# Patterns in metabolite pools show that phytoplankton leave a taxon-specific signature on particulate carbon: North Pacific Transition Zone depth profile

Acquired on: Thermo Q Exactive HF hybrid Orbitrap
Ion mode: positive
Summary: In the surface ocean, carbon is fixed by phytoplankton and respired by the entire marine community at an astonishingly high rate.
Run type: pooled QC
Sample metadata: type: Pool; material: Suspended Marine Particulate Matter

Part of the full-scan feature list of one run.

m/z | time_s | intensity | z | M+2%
172.091 | 235 | 4.5e4 | - | -
155.118 | 235 | 3.9e4 | - | -
362.067 | 235 | 3.7e4 | - | -
214.127 | 235 | 3.2e4 | - | -
228.232 | 235 | 3.2e4 | - | -
225.123 | 235 | 3.0e4 | - | -
288.144 | 237 | 4.0e4 | - | -
173.128 | 237 | 4.0e4 | - | -
414.259 | 237 | 2.9e4 | - | -
158.096 | 238 | 3.0e4 | - | -
179.126 | 239 | 3.6e4 | - | -
168.088 | 239 | 3.5e4 | - | -
113.084 | 239 | 3.1e4 | - | -
112.059 | 241 | 3.1e4 | - | -
111.075 | 241 | 2.9e4 | - | -
206.067 | 241 | 2.8e4 | - | -
270.134 | 242 | 1.4e5 | - | -
399.911 | 242 | 8.7e4 | - | -
135.102 | 242 | 3.6e4 | - | -
366.210 | 242 | 3.4e4 | - | -
126.055 | 242 | 3.3e4 | - | -
249.123 | 242 | 2.9e4 | - | -
421.233 | 243 | 3.5e4 | - | -
100.051 | 243 | 3.3e4 | - | -
272.150 | 246 | 3.8e4 | - | -
183.113 | 246 | 3.3e4 | - | -
161.082 | 246 | 3.2e4 | - | -
262.144 | 246 | 3.0e4 | - | -
176.093 | 246 | 3.1e4 | - | -
115.087 | 248 | 1.6e5 | - | -
85.040 | 249 | 7.0e4 | - | -
197.128 | 249 | 3.1e4 | - | -
89.035 | 249 | 3.0e4 | - | -
154.053 | 250 | 1.4e5 | - | -
194.104 | 250 | 3.5e4 | - | -
225.123 | 250 | 3.1e4 | - | -
127.033 | 251 | 9.0e4 | - | -
551.708 | 251 | 3.2e4 | - | -
124.041 | 252 | 9.2e4 | - | -
98.080 | 252 | 3.4e4 | - | -
269.035 | 252 | 3.2e4 | - | -
414.260 | 252 | 3.1e4 | - | -
242.284 | 252 | 3.0e4 | - | -
120.102 | 252 | 3.0e4 | - | -
184.108 | 252 | 2.9e4 | - | -
154.061 | 253 | 3.5e4 | - | -
170.129 | 253 | 3.5e4 | - | -
100.051 | 253 | 3.4e4 | - | -
298.274 | 253 | 2.9e4 | - | -
227.496 | 254 | 3.1e4 | - | -
71.061 | 255 | 3.3e4 | - | -
367.952 | 256 | 3.5e4 | - | -
551.210 | 257 | 3.9e4 | - | -
341.919 | 257 | 3.4e4 | - | -
91.030 | 257 | 5.9e4 | - | -
143.067 | 257 | 3.9e4 | - | -
152.118 | 257 | 3.9e4 | - | -
241.003 | 257 | 3.6e4 | - | -
209.103 | 257 | 3.5e4 | - | -
133.076 | 257 | 3.2e4 | - | -
435.167 | 257 | 3.2e4 | - | -
167.101 | 257 | 3.1e4 | - | -
177.102 | 257 | 3.0e4 | - | -
244.191 | 257 | 2.9e4 | - | -
279.889 | 258 | 1.4e5 | - | -
383.153 | 258 | 1.3e5 | - | -
277.890 | 258 | 9.5e4 | - | -
190.050 | 258 | 4.6e4 | - | -
196.885 | 258 | 3.8e4 | - | -
261.160 | 258 | 3.6e4 | - | -
106.053 | 258 | 3.5e4 | - | -
115.095 | 258 | 3.2e4 | - | -
384.221 | 259 | 9.4e4 | - | -
456.885 | 259 | 9.4e4 | - | -
315.043 | 259 | 5.8e4 | - | -
206.129 | 259 | 3.6e4 | - | -
259.255 | 259 | 3.5e4 | - | -
562.890 | 259 | 3.3e4 | - | -
152.948 | 259 | 3.0e4 | - | -
336.147 | 259 | 2.9e4 | - | -
124.041 | 260 | 8.5e4 | - | -
275.937 | 260 | 4.2e4 | - | -
310.830 | 260 | 3.7e4 | - | -
368.822 | 260 | 3.0e4 | - | -
219.899 | 261 | 1.4e5 | - | -
221.897 | 261 | 1.4e5 | - | -
312.909 | 261 | 7.8e4 | - | -
187.004 | 261 | 7.7e4 | - | -
339.920 | 261 | 6.8e4 | - | -
168.088 | 261 | 2.9e4 | - | -
353.352 | 261 | 2.8e4 | - | -
413.778 | 262 | 1.1e5 | - | -
167.007 | 262 | 9.6e4 | - | -
446.865 | 262 | 6.4e4 | - | -
411.780 | 262 | 5.7e4 | - | -
415.776 | 262 | 5.5e4 | - | -
400.973 | 262 | 5.3e4 | - | -
132.965 | 262 | 5.3e4 | - | -
281.888 | 262 | 4.4e4 | - | -
226.107 | 262 | 3.7e4 | - | -
318.170 | 262 | 3.3e4 | - | -
192.138 | 262 | 3.2e4 | - | -
867.339 | 262 | 3.1e4 | - | -
192.888 | 263 | 1.7e5 | - | -
234.912 | 263 | 7.2e4 | - | -
533.799 | 263 | 4.4e4 | - | -
326.925 | 263 | 4.4e4 | - | -
314.908 | 263 | 4.0e4 | - | -
147.977 | 263 | 4.0e4 | - | -
166.046 | 263 | 3.6e4 | - | -
255.939 | 263 | 3.2e4 | - | -
112.062 | 263 | 3.1e4 | - | -
194.886 | 264 | 1.5e5 | - | -
157.170 | 264 | 1.1e5 | - | -
328.842 | 264 | 5.0e4 | - | -
283.819 | 264 | 3.6e4 | - | -
236.910 | 265 | 5.5e4 | - | -
166.109 | 265 | 3.5e4 | - | -
184.108 | 265 | 3.0e4 | - | -
121.072 | 266 | 3.8e4 | - | -
458.883 | 267 | 8.9e4 | - | -
202.108 | 267 | 5.1e4 | - | -
323.851 | 267 | 4.5e4 | - | -
177.102 | 267 | 3.1e4 | - | -
201.113 | 267 | 3.0e4 | - | -
112.059 | 267 | 3.0e4 | - | -
277.935 | 267 | 4.4e4 | - | -
253.941 | 267 | 3.5e4 | - | -
135.092 | 267 | 3.3e4 | - | -
147.092 | 267 | 3.1e4 | - | -
218.103 | 267 | 3.0e4 | - | -
108.056 | 268 | 4.0e4 | - | -
435.167 | 268 | 4.0e4 | - | -
276.091 | 268 | 3.8e4 | - | -
144.102 | 268 | 3.6e4 | - | -
411.989 | 268 | 3.5e4 | - | -
432.238 | 268 | 3.4e4 | - | -
179.126 | 268 | 3.0e4 | - | -
165.139 | 268 | 2.9e4 | - | -
269.107 | 269 | 1.4e5 | - | -
214.127 | 269 | 3.4e4 | - | -
135.102 | 269 | 3.1e4 | - | -
421.233 | 269 | 3.0e4 | - | -
131.162 | 270 | 3.6e4 | - | -
191.129 | 270 | 3.5e4 | - | -
154.072 | 270 | 3.1e4 | - | -
60.081 | 271 | 3.8e4 | - | -
232.154 | 271 | 3.6e4 | - | -
166.117 | 272 | 4.3e4 | - | -
399.394 | 272 | 3.4e4 | - | -
330.264 | 272 | 2.9e4 | - | -
484.177 | 273 | 7.6e4 | - | -
137.107 | 273 | 5.9e4 | - | -
141.047 | 273 | 5.5e4 | - | -
174.103 | 273 | 4.6e4 | - | -
100.051 | 273 | 3.6e4 | - | -
160.087 | 273 | 3.0e4 | - | -
222.149 | 274 | 5.0e4 | - | -
182.129 | 274 | 4.1e4 | - | -
186.222 | 274 | 3.6e4 | - | -
283.165 | 274 | 3.3e4 | - | -
172.097 | 274 | 3.0e4 | - | -
161.082 | 274 | 2.9e4 | - | -
203.129 | 275 | 3.8e4 | - | -
170.048 | 276 | 5.5e4 | - | -
153.139 | 276 | 4.0e4 | - | -
122.547 | 276 | 3.8e4 | - | -
126.055 | 276 | 3.3e4 | - | -
169.133 | 276 | 3.0e4 | - | -
211.299 | 277 | 3.3e4 | - | -
133.076 | 277 | 3.2e4 | - | -
269.035 | 277 | 3.2e4 | - | -
243.134 | 277 | 3.0e4 | - | -
150.091 | 278 | 3.9e4 | - | -
167.101 | 278 | 2.8e4 | - | -
187.999 | 278 | 3.3e4 | - | -
445.666 | 280 | 3.9e4 | - | -
353.353 | 280 | 2.8e4 | - | -
114.128 | 281 | 5.9e4 | - | -
140.107 | 281 | 3.3e4 | - | -
192.138 | 281 | 3.0e4 | - | -
135.102 | 283 | 3.4e4 | - | -
230.103 | 283 | 3.1e4 | - | -
214.127 | 284 | 3.0e4 | - | -
262.144 | 284 | 3.0e4 | - | -
180.044 | 284 | 3.0e4 | - | -
227.495 | 284 | 2.9e4 | - | -
177.102 | 284 | 2.8e4 | - | -
153.066 | 285 | 5.9e4 | - | -
164.118 | 285 | 5.7e4 | - | -
434.669 | 285 | 4.3e4 | - | -
367.952 | 285 | 3.5e4 | - | -
71.061 | 285 | 3.4e4 | - | -
165.139 | 285 | 3.0e4 | - | -
137.059 | 286 | 6.8e4 | - | -
259.255 | 286 | 3.0e4 | - | -
313.996 | 287 | 6.1e4 | - | -
242.284 | 287 | 3.6e4 | - | -
154.061 | 287 | 3.5e4 | - | -
152.118 | 287 | 3.5e4 | - | -
